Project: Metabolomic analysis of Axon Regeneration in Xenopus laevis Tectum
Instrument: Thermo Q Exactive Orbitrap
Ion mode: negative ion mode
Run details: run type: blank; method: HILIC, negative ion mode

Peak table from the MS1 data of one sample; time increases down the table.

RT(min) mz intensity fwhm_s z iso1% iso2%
0.52 182.896 1.6e4 15 - - -
0.52 258.916 1.2e4 15 - - -
0.52 179.902 1.0e4 15 - - -
0.52 126.880 9.9e3 12 - - -
0.52 257.819 9.0e3 20 - - -
0.52 231.932 8.9e3 15 - - -
0.52 192.928 8.2e3 14 - - -
0.52 326.830 8.2e3 15 1 18 -
0.52 316.948 8.0e3 15 - - -
0.52 188.933 8.0e3 15 - - -
0.52 129.975 8.0e3 14 - - -
0.52 185.865 7.6e3 15 - - -
0.52 214.880 7.4e3 16 - - -
0.52 180.812 7.0e3 8 - - -
0.52 248.887 6.9e3 24 - - -
0.52 128.877 6.4e3 15 - - -
0.52 264.935 6.3e3 15 - - -
0.52 238.858 5.8e3 15 - - -
0.52 316.801 5.6e3 16 - - -
0.52 246.125 5.4e3 24 - - -
0.52 169.873 5.3e3 17 - - -
0.52 127.896 5.0e3 16 - - -
0.52 145.941 5.0e3 8 - - -
0.52 116.927 4.9e3 14 - - -
0.52 146.891 4.7e3 24 - - -
0.52 108.935 4.6e3 17 - - -
0.52 100.904 4.5e3 24 - - -
0.52 332.922 4.5e3 15 - - -
0.52 171.870 4.0e3 17 - - -
0.52 181.899 3.8e3 8 - - -
0.52 154.923 3.8e3 24 - - -
0.52 141.867 3.8e3 12 - - -
0.52 277.131 3.7e3 24 - - -
0.52 259.816 3.5e3 14 - - -
0.52 178.904 3.4e3 15 - - -
0.52 182.810 3.3e3 10 - - -
0.52 306.773 3.1e3 20 - - -
0.52 279.056 3.0e3 31 - - -
0.52 124.954 2.8e3 24 - - -
0.52 140.004 2.8e3 22 - - -
0.52 219.090 2.7e3 26 - - -
0.52 231.829 2.7e3 16 - - -
0.52 110.933 2.7e3 23 - - -
0.52 311.956 2.6e3 26 - - -
0.52 308.770 2.6e3 17 - - -
0.52 172.064 2.5e3 10 - - -
0.52 168.875 2.5e3 15 - - -
0.52 250.884 2.5e3 18 - - -
0.52 161.864 2.3e3 21 - - -
0.52 348.011 2.3e3 17 - - -
0.52 315.805 2.2e3 15 - - -
0.52 265.851 1.9e3 12 - - -
0.52 247.890 1.9e3 18 - - -
0.52 172.110 1.8e3 40 - - -
0.52 333.995 1.8e3 61 - - -
0.52 335.992 1.5e3 24 - - -
0.52 428.122 1.4e3 24 - - -
0.52 321.977 1.4e3 30 - - -
0.52 280.909 1.3e3 18 - - -
0.52 214.919 1.0e3 16 - - -
0.56 336.859 1.5e4 12 - - -
0.56 235.926 9.4e3 15 - - -
0.56 197.889 4.7e3 24 - - -
0.56 146.965 4.3e3 14 - - -
0.56 136.865 4.2e3 16 - - -
0.56 132.862 3.7e3 18 - - -
0.56 159.878 3.2e3 17 - - -
0.56 197.963 3.2e3 12 - - -
0.56 138.906 3.0e3 17 - - -
0.56 257.919 2.0e3 17 - - -
0.56 400.910 1.9e3 29 - - -
0.56 452.924 1.8e3 24 - - -
0.56 90.932 1.6e3 14 - - -
0.56 135.912 1.6e3 27 - - -
0.56 179.980 1.2e3 10 - - -
0.59 148.952 6.6e3 10 - - -
0.59 160.838 2.0e3 24 - - -
0.62 156.056 6.5e3 8 - - -
0.62 134.868 4.7e3 11 - - -
0.62 187.107 4.2e3 24 - - -
0.62 158.875 1.2e3 22 - - -
0.62 185.869 1.1e3 26 - - -
0.66 232.764 2.0e4 16 - - -
0.66 230.766 1.9e4 16 - - -
0.66 125.899 1.8e4 8 - - -
0.66 244.807 1.8e4 8 - - -
0.66 246.805 1.7e4 8 - - -
0.66 234.761 1.6e4 8 - - -
0.66 137.008 1.3e4 16 - - -
0.66 125.898 1.2e4 8 - - -
0.66 102.956 1.1e4 8 - - -
0.66 192.928 9.3e3 10 - - -
0.66 196.947 8.5e3 14 - - -
0.66 306.967 6.4e3 22 - - -
0.66 134.859 5.8e3 12 - - -
0.66 186.001 5.5e3 16 - - -
0.66 118.014 5.2e3 9 - - -
0.66 255.771 4.7e3 8 - - -
0.66 104.953 4.2e3 15 - - -
0.66 172.082 4.2e3 42 - - -
0.66 233.827 3.4e3 14 - - -
0.66 132.908 3.2e3 26 - - -
0.66 102.901 3.2e3 24 - - -
0.66 160.868 2.8e3 29 - - -
0.66 162.865 2.5e3 24 - - -
0.66 132.872 2.4e3 12 - - -
0.66 203.844 2.3e3 8 - - -
0.66 789.485 1.9e3 16 - - -
0.66 98.948 1.9e3 9 - - -
0.66 310.962 1.9e3 16 - - -
0.66 326.188 1.8e3 27 - - -
0.66 97.898 1.5e3 21 - - -
0.66 156.996 1.5e3 18 - - -
0.66 212.834 1.4e3 42 - - -
0.66 395.176 1.2e3 19 - - -
0.66 273.828 1.2e3 12 - - -
0.66 190.997 1.0e3 9 - - -
0.73 198.808 1.2e4 22 - - -
0.79 91.876 1.3e3 45 - - -
0.82 558.392 2.8e3 33 - - -
0.82 493.242 1.5e3 21 - - -
0.82 87.724 1.3e3 32 - - -
0.86 230.766 2.1e4 11 - - -
0.86 176.817 2.0e4 11 - - -
0.86 232.764 2.0e4 18 - - -
0.86 138.005 1.9e4 11 - - -
0.86 142.896 1.8e4 44 - - -
0.86 166.832 1.7e4 30 - - -
0.86 189.931 1.6e4 7 - - -
0.86 353.213 1.6e4 35 1 22 -
0.86 312.732 1.6e4 13 1 17 74
0.86 246.805 1.5e4 11 - - -
0.86 234.761 1.5e4 9 - - -
0.86 244.807 1.5e4 18 - - -
0.86 248.961 1.5e4 9 - - -
0.86 132.869 1.3e4 33 - - -
0.86 125.899 1.2e4 32 - - -
0.86 190.004 1.2e4 13 - - -
0.86 182.896 1.2e4 13 - - -
0.86 310.734 1.0e4 14 - - -
0.86 229.791 9.2e3 23 - - -
0.86 82.953 8.8e3 9 - - -
0.86 102.956 8.5e3 9 - - -
0.86 267.748 8.5e3 21 - - -
0.86 258.916 7.8e3 9 - - -
0.86 253.773 7.4e3 11 - - -
0.86 98.906 7.3e3 23 - - -
0.86 192.928 7.1e3 9 - - -
0.86 316.948 7.1e3 9 - - -
0.86 126.880 7.0e3 9 - - -
0.86 112.987 6.7e3 17 - - -
0.86 255.771 6.5e3 11 - - -
0.86 197.802 6.4e3 15 - - -
0.86 248.887 6.3e3 32 - - -
0.86 236.759 6.1e3 9 - - -
0.86 264.935 5.3e3 9 - - -
0.86 316.727 5.0e3 27 - - -
0.86 222.830 4.9e3 30 - - -
0.86 459.291 4.9e3 47 - - -
0.86 248.803 4.8e3 23 - - -
0.86 238.858 4.8e3 30 - - -
0.86 321.103 4.7e3 30 - - -
0.86 197.889 4.6e3 9 - - -
0.86 216.877 4.4e3 13 - - -
0.86 269.746 4.3e3 36 - - -
0.86 159.878 4.2e3 30 - - -
0.86 265.750 4.1e3 21 - - -
0.86 464.098 3.6e3 34 - - -
0.86 128.877 3.5e3 30 - - -
0.86 182.810 3.2e3 30 - - -
0.86 377.207 3.2e3 23 - - -
0.86 335.862 3.0e3 9 - - -
0.86 197.801 3.0e3 11 - - -
0.86 257.768 2.9e3 13 - - -
0.86 161.849 2.7e3 26 - - -
0.86 192.003 2.5e3 11 - - -
0.86 197.963 2.4e3 11 - - -
0.86 515.354 2.4e3 27 - - -
0.86 195.804 2.3e3 27 - - -
0.86 350.008 2.3e3 11 - - -
0.86 132.851 2.2e3 32 - - -
0.86 183.848 2.1e3 28 - - -
0.86 257.919 2.0e3 26 - - -
0.86 163.112 2.0e3 38 - - -
0.86 211.831 1.7e3 27 - - -
0.86 584.444 1.7e3 23 - - -
0.86 87.726 1.7e3 11 - - -
0.86 172.094 1.6e3 33 - - -
0.86 226.824 1.6e3 34 - - -
0.86 160.007 1.5e3 12 - - -
0.86 131.035 1.3e3 15 - - -
0.86 612.475 1.2e3 13 - - -
0.86 312.172 1.2e3 18 - - -
0.86 315.805 1.2e3 26 - - -
0.86 352.006 1.2e3 23 - - -
0.86 80.975 1.1e3 17 - - -
0.86 174.955 1.1e3 13 - - -
0.90 134.861 6.5e3 28 - - -
0.90 221.795 2.2e3 30 - - -
0.90 224.795 1.2e3 38 - - -
0.90 132.874 9.2e2 27 - - -
0.94 375.210 4.7e3 23 - - -
0.94 254.107 1.3e3 38 - - -
0.94 165.004 1.2e3 11 - - -
0.94 141.005 8.4e2 28 - - -
0.97 91.001 1.0e4 13 - - -
1.01 137.008 2.3e3 11 - - -
1.04 107.993 2.2e4 23 - - -
1.04 128.959 2.1e4 11 - - -
1.04 102.956 1.8e4 7 - - -
1.04 189.931 1.7e4 19 - - -
1.04 209.833 1.4e4 30 - - -
1.04 129.975 9.2e3 23 - - -
1.04 179.902 7.5e3 32 - - -
1.04 188.933 7.0e3 23 - - -
1.04 336.859 6.5e3 10 - - -
1.04 92.927 6.3e3 15 - - -
1.04 104.953 5.6e3 21 - - -
1.04 326.830 4.6e3 21 - - -
1.04 316.801 4.2e3 32 1 23 58
1.04 162.835 4.0e3 14 - - -
1.04 171.870 3.5e3 21 - - -
1.04 240.855 3.2e3 19 - - -
1.04 191.931 3.1e3 21 - - -
1.04 308.770 3.0e3 26 - - -
1.04 217.865 2.5e3 30 - - -
1.04 386.842 2.3e3 28 - - -
1.04 466.095 2.2e3 36 - - -
1.04 191.929 2.2e3 30 - - -
1.04 296.744 2.1e3 17 - - -
1.04 298.741 1.8e3 17 - - -
1.04 206.789 1.7e3 26 - - -
1.04 271.744 1.7e3 30 - - -
1.04 245.947 1.7e3 29 - - -
1.04 252.014 1.3e3 32 - - -
1.04 300.031 9.6e2 23 - - -
1.12 197.803 1.1e4 21 - - -
1.12 195.806 8.7e3 17 - - -
1.12 156.056 5.1e3 8 - - -
1.12 199.800 5.1e3 12 - - -
1.12 239.760 5.0e3 28 - - -
1.12 160.838 3.9e3 17 - - -
1.12 178.904 2.5e3 19 - - -
1.12 208.059 2.5e3 24 - - -
1.12 159.844 2.5e3 21 - - -
1.12 134.870 1.4e3 27 - - -
1.12 208.786 1.4e3 17 - - -
1.12 125.872 1.3e3 27 - - -
1.12 135.912 1.2e3 15 - - -
1.12 146.907 1.2e3 17 - - -
1.12 195.782 1.2e3 14 - - -
1.12 193.004 1.2e3 19 - - -
1.12 159.859 8.3e2 24 - - -
1.14 176.817 1.6e4 19 - - -
1.14 224.803 1.5e4 8 - - -
1.14 257.819 1.3e4 30 - - -
1.14 177.865 1.2e4 35 - - -
1.14 226.802 7.4e3 32 - - -
1.14 243.755 4.7e3 28 - - -
1.14 259.816 4.6e3 23 - - -
1.14 193.857 3.4e3 15 - - -
1.14 223.084 1.5e3 27 - - -
1.14 245.752 1.3e3 31 - - -
1.14 195.883 1.2e3 17 - - -
1.14 197.881 1.2e3 28 - - -
1.14 258.819 9.7e2 15 - - -
1.18 159.869 2.1e4 32 - - -
1.18 135.970 1.7e4 30 - - -
1.18 173.084 1.5e4 28 - - -
1.18 594.323 1.5e4 81 - - -
1.18 255.822 1.2e4 30 - - -
1.18 203.799 1.2e4 28 - - -
1.18 218.817 1.1e4 28 - - -
1.18 220.814 1.1e4 28 - - -
1.18 241.758 7.2e3 21 - - -
1.18 224.827 4.8e3 30 - - -
1.18 222.811 3.5e3 28 - - -
1.18 191.860 3.0e3 17 - - -
1.18 132.872 1.9e3 17 - - -
1.18 231.818 1.7e3 33 - - -
1.18 529.643 1.5e3 15 - - -
1.18 310.962 1.5e3 10 - - -
1.18 608.444 1.3e3 8 - - -
1.18 87.718 9.3e2 18 - - -
1.21 191.855 1.5e4 17 - - -
1.21 156.056 6.7e3 11 1 13 -
1.21 143.864 3.4e3 23 - - -
1.21 167.005 3.4e3 17 - - -
1.21 332.922 2.6e3 23 - - -
1.21 145.941 2.4e3 30 - - -
1.21 219.124 1.6e3 24 - - -
1.21 131.035 1.5e3 35 - - -
1.21 409.192 1.4e3 10 - - -
1.21 132.874 1.3e3 11 - - -
1.21 115.003 1.0e3 17 - - -
1.21 132.877 8.2e2 9 - - -
1.25 146.938 1.5e4 32 - - -
1.25 148.952 1.1e4 9 - - -
1.25 132.864 8.9e3 32 - - -
1.25 134.868 4.7e3 19 - - -
1.25 144.922 3.7e3 23 - - -
1.25 134.894 2.9e3 7 - - -
1.25 172.148 1.5e3 16 - - -
1.28 312.732 1.2e4 7 - - -
1.28 310.734 6.6e3 7 - - -
1.28 316.727 3.6e3 7 - - -
1.35 159.868 9.3e3 10 - - -
1.38 172.084 7.7e3 22 - - -
1.38 193.857 2.6e3 12 - - -
1.38 355.230 2.2e3 34 - - -
1.41 135.970 1.4e4 12 - - -
1.41 203.799 1.2e4 27 - - -
1.41 439.685 5.7e3 16 - - -
1.41 135.019 5.0e3 24 - - -
1.41 443.679 4.1e3 14 - - -
1.41 231.818 2.6e3 27 - - -
1.41 423.233 2.1e3 46 - - -
1.41 286.072 1.6e3 20 - - -
1.41 211.831 1.5e3 25 - - -
1.41 112.990 1.2e3 16 - - -
1.41 112.991 8.7e2 16 - - -
1.45 102.956 1.2e4 9 - - -
1.45 82.953 9.2e3 22 - - -
1.45 134.860 5.7e3 14 - - -
1.45 92.927 4.5e3 20 - - -
1.45 179.980 1.1e3 14 - - -
1.45 156.872 9.7e2 10 - - -
1.48 197.835 1.7e3 14 - - -
1.48 87.718 1.5e3 38 - - -
1.48 195.837 1.2e3 14 - - -
1.48 424.226 8.6e2 19 - - -
1.48 584.444 7.9e2 14 - - -
1.52 433.236 2.5e3 27 - - -
1.52 172.064 1.4e3 64 - - -
1.55 257.819 2.0e4 23 - - -
1.55 346.214 1.9e4 23 1 16 -
1.55 172.090 1.9e4 9 - - -
1.55 197.813 1.0e4 18 - - -
1.55 173.118 7.4e3 40 - - -
1.55 195.816 6.8e3 15 - - -
1.55 259.816 6.5e3 16 - - -
1.55 172.093 5.0e3 11 - - -
1.55 441.682 4.8e3 18 - - -
1.55 119.946 4.7e3 13 - - -
1.55 181.860 4.6e3 25 - - -
1.55 243.755 4.4e3 15 - - -
1.55 239.760 3.6e3 25 - - -
1.55 172.109 3.5e3 8 - - -
1.55 172.064 3.4e3 21 - - -
1.55 146.965 3.4e3 39 - - -
1.55 177.844 2.8e3 25 - - -
1.55 203.844 2.6e3 29 - - -
1.55 309.067 2.4e3 25 - - -
1.55 163.846 2.4e3 16 - - -
1.55 112.996 2.2e3 11 - - -
1.55 200.871 2.1e3 25 - - -
1.55 173.828 2.1e3 48 - - -
1.55 117.020 2.1e3 23 - - -
1.55 134.880 2.1e3 33 - - -
1.55 112.972 2.0e3 46 - - -
1.55 132.882 2.0e3 48 - - -
1.55 254.012 1.9e3 13 - - -
1.55 211.058 1.8e3 42 - - -
1.55 87.717 1.1e3 26 - - -
1.58 206.013 2.1e4 34 - - -
1.58 191.855 2.1e4 13 - - -
1.58 255.822 1.7e4 13 - - -
1.58 128.959 1.7e4 18 - - -
1.58 185.865 1.5e4 13 - - -
1.58 248.961 1.5e4 19 - - -
1.58 222.080 1.4e4 24 1 16 40
1.58 129.975 9.7e3 11 - - -
1.58 121.003 7.8e3 31 - - -
1.58 231.932 7.3e3 34 - - -
1.58 135.019 7.3e3 11 - - -
1.58 209.061 6.6e3 24 - - -
1.58 277.131 6.1e3 24 - - -
1.58 137.008 6.1e3 11 - - -
1.58 179.902 6.0e3 18 - - -
1.58 241.758 5.9e3 25 - - -
1.58 216.877 5.3e3 24 - - -
1.58 249.100 5.2e3 16 - - -
1.58 238.858 5.2e3 24 - - -
1.58 224.827 5.0e3 23 - - -
1.58 264.935 4.8e3 18 - - -
1.58 318.088 4.8e3 18 - - -
1.58 368.084 4.3e3 28 - - -
1.58 222.811 4.0e3 28 - - -
1.58 174.864 3.6e3 34 - - -
1.58 236.081 3.3e3 22 - - -
1.58 121.010 3.3e3 16 - - -
1.58 332.923 3.1e3 28 - - -
1.58 240.855 3.1e3 34 - - -
1.58 171.870 2.7e3 36 - - -
1.58 131.035 2.7e3 35 - - -
1.58 238.932 2.5e3 30 - - -
1.58 116.024 1.9e3 19 - - -
1.58 217.865 1.9e3 39 - - -
1.58 126.904 1.9e3 23 - - -
1.58 161.865 1.9e3 18 - - -
